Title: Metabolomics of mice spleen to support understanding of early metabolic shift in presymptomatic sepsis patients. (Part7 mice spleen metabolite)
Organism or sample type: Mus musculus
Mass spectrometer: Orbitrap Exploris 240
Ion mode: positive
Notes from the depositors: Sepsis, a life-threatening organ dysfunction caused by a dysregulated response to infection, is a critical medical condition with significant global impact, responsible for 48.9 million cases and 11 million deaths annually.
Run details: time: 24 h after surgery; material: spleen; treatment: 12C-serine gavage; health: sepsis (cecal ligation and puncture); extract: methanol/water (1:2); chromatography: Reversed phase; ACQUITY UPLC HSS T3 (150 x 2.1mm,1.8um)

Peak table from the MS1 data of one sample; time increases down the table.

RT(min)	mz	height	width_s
6.17	566.568	1.4e6	3
6.17	714.451	1.3e6	3
6.17	566.317	1.2e6	3
6.17	373.245	8.2e5	3
6.17	421.284	7.9e5	3
6.17	130.086	7.8e5	3
6.17	368.229	5.9e5	3
6.17	773.762	5.7e5	3
6.17	916.730	5.3e5	5
6.17	357.729	5.1e5	3
6.17	356.247	4.7e5	3
6.17	421.261	4.5e5	3
6.17	477.328	4.4e5	3
6.17	580.573	4.2e5	3
6.17	336.179	3.6e5	3
6.17	671.351	3.2e5	3
6.17	917.130	3.0e5	3
6.17	451.267	2.9e5	3
6.18	144.065	1.8e6	3
6.18	324.155	1.6e6	3
6.18	455.240	1.2e6	3
6.18	392.714	1.2e6	3
6.18	174.058	1.0e6	3
6.18	117.055	1.0e6	4
6.18	214.051	9.1e5	3
6.18	312.153	7.5e5	3
6.18	290.171	7.5e5	4
6.18	358.198	7.1e5	3
6.18	507.266	6.7e5	3
6.18	269.147	6.5e5	2
6.18	150.058	6.1e5	6
6.18	104.053	5.9e5	2
6.18	680.124	5.4e5	3
6.18	498.242	4.8e5	3
6.18	156.180	4.1e5	3
6.18	759.427	4.0e5	3
6.18	456.743	4.0e5	3
6.18	326.207	3.5e5	3
6.18	134.081	3.3e5	5
6.18	662.400	2.9e5	3
6.18	201.123	2.6e5	4
6.19	259.105	2.3e6	3
6.19	289.116	2.1e6	3
6.19	426.235	1.2e6	3
6.19	296.158	1.0e6	3
6.19	414.214	8.7e5	3
6.19	185.128	8.6e5	3
6.19	648.025	7.8e5	3
6.19	680.374	7.1e5	3
6.19	906.496	6.9e5	3
6.19	120.081	5.8e5	3
6.19	468.269	4.5e5	3
6.19	209.138	3.6e5	4
6.19	496.290	3.1e5	3
6.19	451.217	2.8e5	4
6.19	444.318	2.8e5	3
6.20	316.127	1.8e6	3
6.20	649.346	1.8e6	3
6.20	243.134	1.5e6	3
6.20	446.232	1.3e6	3
6.20	261.144	9.2e5	3
6.20	401.203	8.4e5	3
6.20	450.234	8.0e5	3
6.20	168.099	7.5e5	3
6.20	472.217	6.8e5	2
6.20	260.160	6.7e5	3
6.20	282.142	6.2e5	3
6.20	973.514	6.0e5	3
6.20	430.302	5.8e5	3
6.20	249.123	5.3e5	3
6.20	514.276	4.6e5	3
6.21	265.122	2.4e6	3
6.21	462.890	1.8e6	3
6.21	501.972	1.6e6	3
6.21	599.390	1.5e6	3
6.21	379.877	1.0e6	3
6.21	402.234	7.7e5	3
6.21	572.312	7.0e5	3
6.21	431.706	6.7e5	3
6.21	752.455	6.7e5	3
6.21	300.700	5.9e5	3
6.21	472.324	5.7e5	5
6.21	499.324	4.4e5	3
6.21	424.217	4.0e5	3
6.21	387.296	3.7e5	7
6.21	374.238	2.8e5	3
6.21	580.303	2.7e5	3
6.22	308.197	6.9e5	3
6.22	534.290	5.9e5	3
6.22	800.931	5.5e5	3
6.22	215.139	3.3e5	4
6.22	343.216	3.3e5	3
6.22	639.369	3.1e5	4
6.22	584.347	2.7e5	3
6.22	332.182	2.6e5	3
6.23	439.211	2.4e6	3
6.23	572.813	9.2e5	3
6.23	763.081	9.0e5	3
6.23	304.187	8.5e5	3
6.23	572.563	7.7e5	3
6.23	507.724	7.4e5	3
6.23	326.169	5.3e5	4
6.23	398.239	3.9e5	3
6.23	357.213	3.1e5	12
6.23	346.137	3.0e5	5
6.23	405.251	2.8e5	7
6.23	647.730	2.8e5	3
6.23	866.699	2.4e5	3
6.24	500.356	1.2e6	3
6.24	553.822	1.0e6	3
6.24	553.572	9.5e5	3
6.24	278.197	9.3e5	3
6.24	314.208	9.0e5	3
6.24	555.387	6.6e5	3
6.24	485.772	6.0e5	3
6.24	641.756	4.9e5	3
6.24	792.404	4.8e5	3
6.24	416.756	4.1e5	3
6.24	354.200	4.1e5	3
6.24	250.681	3.1e5	3
6.24	722.411	2.6e5	3
6.26	700.070	2.0e6	3
6.26	261.127	2.0e6	3
6.26	332.218	8.2e5	3
6.26	239.137	7.7e5	2
6.26	343.198	6.5e5	3
6.26	391.197	6.1e5	3
6.26	607.078	5.4e5	3
6.26	625.787	5.2e5	3
6.26	371.229	4.9e5	3
6.26	606.827	4.9e5	3
6.26	317.111	4.0e5	3
6.26	525.305	3.9e5	3
6.26	417.527	3.3e5	3
6.26	650.697	2.7e5	3
6.26	725.914	2.7e5	3
6.26	68.311	2.5e5	3
6.26	365.180	2.5e5	3
6.26	653.860	2.4e5	3
6.27	604.831	1.1e6	3
6.27	484.759	7.9e5	3
6.27	494.797	7.6e5	3
6.27	470.782	6.4e5	3
6.27	509.265	6.2e5	3
6.27	460.313	6.0e5	3
6.27	297.144	5.3e5	3
6.27	538.963	5.0e5	3
6.27	704.742	4.5e5	3
6.27	761.440	3.9e5	3
6.27	541.804	3.8e5	4
6.27	593.337	3.8e5	3
6.27	565.825	3.6e5	3
6.27	804.442	3.5e5	3
6.27	705.408	2.7e5	3
6.28	246.170	9.7e5	3
6.28	762.092	9.6e5	3
6.28	555.314	8.8e5	5
6.28	515.355	6.7e5	5
6.28	303.095	6.0e5	3
6.28	729.415	5.2e5	3
6.28	527.282	5.0e5	3
6.28	566.076	5.0e5	3
6.28	423.260	4.9e5	5
6.28	558.812	4.0e5	3
6.28	209.138	3.9e5	3
6.29	275.160	2.0e6	6
6.29	757.420	1.2e6	3
6.29	643.300	8.9e5	3
6.29	463.775	8.7e5	2
6.29	451.267	8.2e5	3
6.29	397.244	8.0e5	5
6.29	507.912	6.0e5	3
6.29	327.724	4.6e5	3
6.29	568.567	4.4e5	3
6.29	518.558	4.0e5	3
6.29	607.306	3.9e5	3
6.29	659.269	3.5e5	3
6.30	403.713	1.2e6	3
6.30	527.355	1.0e6	3
6.30	761.364	8.3e5	3
6.30	358.207	8.0e5	2
6.30	357.718	6.9e5	2
6.30	561.320	4.8e5	3
6.30	777.333	4.0e5	3
6.30	459.235	3.2e5	3
6.30	346.234	3.2e5	4
6.30	346.714	3.2e5	3
6.30	643.379	2.6e5	4
6.30	786.765	2.6e5	3
6.31	213.160	2.0e6	3
6.31	324.189	1.7e6	5
6.31	532.371	1.6e6	2
6.31	658.689	1.5e6	3
6.31	441.788	1.0e6	4
6.31	430.303	6.6e5	3
6.31	456.318	6.2e5	3
6.31	743.456	4.4e5	3
6.31	535.322	4.1e5	3
6.31	227.175	3.9e5	5
6.31	558.314	3.6e5	3
